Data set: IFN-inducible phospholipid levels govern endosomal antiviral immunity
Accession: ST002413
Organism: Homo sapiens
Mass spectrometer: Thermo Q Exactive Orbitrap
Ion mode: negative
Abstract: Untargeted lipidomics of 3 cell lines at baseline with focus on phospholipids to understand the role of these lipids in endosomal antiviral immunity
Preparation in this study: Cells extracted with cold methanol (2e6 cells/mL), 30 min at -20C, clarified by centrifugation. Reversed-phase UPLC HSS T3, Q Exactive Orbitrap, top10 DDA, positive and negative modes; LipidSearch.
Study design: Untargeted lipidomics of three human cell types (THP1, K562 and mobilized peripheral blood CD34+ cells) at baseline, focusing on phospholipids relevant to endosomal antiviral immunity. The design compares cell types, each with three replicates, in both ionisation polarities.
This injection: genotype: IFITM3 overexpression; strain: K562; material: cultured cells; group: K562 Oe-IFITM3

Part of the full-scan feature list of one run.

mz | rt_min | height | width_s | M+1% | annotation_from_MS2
379.158 | 5.56 | 4.0e4 | 18 | 22 |
311.170 | 5.56 | 4.1e6 | 18 | 19 |
396.148 | 5.56 | 8.2e4 | 18 | 21 |
353.202 | 5.63 | 3.0e5 | 4 | 17 |
397.228 | 5.77 | 1.7e5 | 4 | 19 |
441.255 | 5.84 | 8.7e4 | 4 | 19 |
485.281 | 5.89 | 4.8e4 | 4 | 25 |
421.228 | 5.92 | 8.1e4 | 5 | 22 |
323.191 | 5.96 | 3.8e4 | 4 | 16 |
233.155 | 5.98 | 1.9e5 | 4 | 15 |
293.181 | 6.00 | 5.6e5 | 4 | 15 |
199.170 | 6.03 | 1.9e5 | 11 | 14 |
271.229 | 6.08 | 3.8e4 | 19 | - |
407.189 | 6.09 | 6.3e4 | 14 | - |
393.174 | 6.09 | 5.5e4 | 14 | - |
325.186 | 6.12 | 5.0e6 | 13 | 20 |
410.164 | 6.13 | 9.3e4 | 14 | 23 |
328.185 | 6.13 | 4.5e4 | 13 | 10 |
498.265 | 6.28 | 3.7e4 | 4 | 39 |
653.305 | 6.37 | 6.3e4 | 3 | 36 |
299.260 | 6.40 | 4.3e4 | 9 | 18 |
250.146 | 6.42 | 3.7e4 | 5 | 23 |
337.207 | 6.54 | 2.1e5 | 4 | 19 |
307.196 | 6.59 | 1.1e5 | 5 | 16 |
225.187 | 6.60 | 5.3e4 | 9 | 14 |
339.201 | 6.67 | 5.1e6 | 10 | 21 |
424.179 | 6.67 | 9.7e4 | 11 | 22 |
407.189 | 6.67 | 5.7e4 | 13 | 23 |
421.205 | 6.68 | 6.5e4 | 10 | 30 |
213.186 | 6.72 | 1.1e5 | 726 | 18 |
297.245 | 6.79 | 5.9e4 | 104 | 25 |
585.346 | 6.80 | 2.4e5 | 3 | 40 | C34H49O8-
381.233 | 6.80 | 1.7e5 | 4 | 21 |
648.342 | 6.80 | 9.3e4 | 3 | 41 |
653.304 | 6.81 | 4.3e4 | 4 | 36 |
417.212 | 6.84 | 8.4e4 | 19 | 30 |
425.260 | 6.93 | 9.9e4 | 4 | 20 |
469.286 | 7.01 | 5.5e4 | 4 | 24 |
500.281 | 7.04 | 4.9e4 | 4 | 30 |
351.223 | 7.12 | 9.1e4 | 4 | 20 |
476.280 | 7.14 | 4.2e4 | 4 | 20 |
205.160 | 7.15 | 1.3e5 | 4 | 14 |
321.212 | 7.16 | 7.4e4 | 4 | 17 |
473.285 | 7.22 | 1.3e5 | 3 | 32 |
353.217 | 7.22 | 4.4e4 | 9 | 22 |
554.349 | 7.35 | 6.7e4 | 4 | 24 |
395.249 | 7.37 | 7.3e4 | 4 | 24 |
540.333 | 7.37 | 5.6e4 | 4 | 33 |
489.280 | 7.38 | 7.8e4 | 3 | 29 |
299.203 | 7.38 | 7.4e4 | 6 | 25 |
239.202 | 7.38 | 5.9e4 | 9 | 17 |
439.275 | 7.49 | 5.1e4 | 4 | 22 |
277.218 | 7.51 | 4.9e4 | 4 | 21 |
599.323 | 7.53 | 4.8e4 | 4 | 33 |
540.333 | 7.64 | 3.8e5 | 5 | 27 |
554.349 | 7.64 | 3.5e5 | 5 | 30 |
227.202 | 7.66 | 5.8e5 | 11 | 14 |
566.349 | 7.89 | 8.9e4 | 5 | 30 | LPC 18:1, C26H52NO7P [M+HCOO]-
580.365 | 7.89 | 8.6e4 | 5 | 30 | C28H55NO9P-
478.296 | 8.05 | 4.6e4 | 5 | 30 |
383.176 | 8.06 | 6.9e4 | 563 | - |
419.259 | 8.11 | 6.0e4 | 4 | 22 |
253.218 | 8.15 | 6.8e5 | 6 | 17 |
303.234 | 8.16 | 5.3e4 | 5 | 23 |
457.319 | 8.18 | 7.7e4 | 6 | 33 |
223.029 | 8.21 | 5.2e4 | 5 | - |
665.358 | 8.35 | 4.0e4 | 24 | 53 |
279.234 | 8.40 | 2.5e5 | 5 | 21 |
241.218 | 8.42 | 4.2e5 | 10 | 17 |
329.250 | 8.43 | 6.2e4 | 4 | 22 |
341.271 | 8.70 | 8.0e4 | 6 | 22 |
339.234 | 8.74 | 1.1e5 | 4 | 24 |
403.266 | 8.75 | 5.5e4 | 5 | 28 |
485.351 | 8.82 | 4.0e4 | 6 | 30 |
433.334 | 8.84 | 1.0e5 | 6 | 34 |
267.234 | 8.84 | 9.7e4 | 19 | 22 |
582.380 | 8.88 | 2.2e5 | 5 | 30 |
568.364 | 8.90 | 2.6e5 | 5 | 28 |
255.234 | 9.12 | 1.7e7 | 7 | 18 |
337.237 | 9.12 | 2.5e5 | 7 | 20 |
355.160 | 9.12 | 2.5e5 | 7 | 21 |
587.510 | 9.12 | 1.8e5 | 7 | 45 |
323.222 | 9.12 | 1.8e5 | 7 | 20 | C17H32NaO4-
340.212 | 9.12 | 1.2e5 | 6 | - |
465.308 | 9.12 | 1.0e5 | 10 | 28 |
194.906 | 9.12 | 1.0e5 | 243 | - |
533.457 | 9.12 | 1.0e5 | 6 | - | C32H62NaO4-
403.266 | 9.12 | 1.0e5 | 9 | 32 |
701.597 | 9.12 | 6.6e4 | 7 | 56 |
331.269 | 9.12 | 5.2e4 | 448 | - |
371.155 | 9.12 | 5.2e4 | 7 | - |
579.396 | 9.12 | 4.9e4 | 7 | 51 |
351.222 | 9.12 | 4.8e4 | 7 | - |
431.196 | 9.12 | 4.8e4 | 7 | 28 |
270.110 | 9.12 | 4.8e4 | 7 | - |
511.475 | 9.12 | 4.6e4 | 4 | - |
301.240 | 9.12 | 4.4e4 | 7 | - |
499.366 | 9.12 | 4.4e4 | 6 | 31 |
405.225 | 9.12 | 4.2e4 | 7 | - |
313.193 | 9.12 | 3.9e4 | 7 | - |
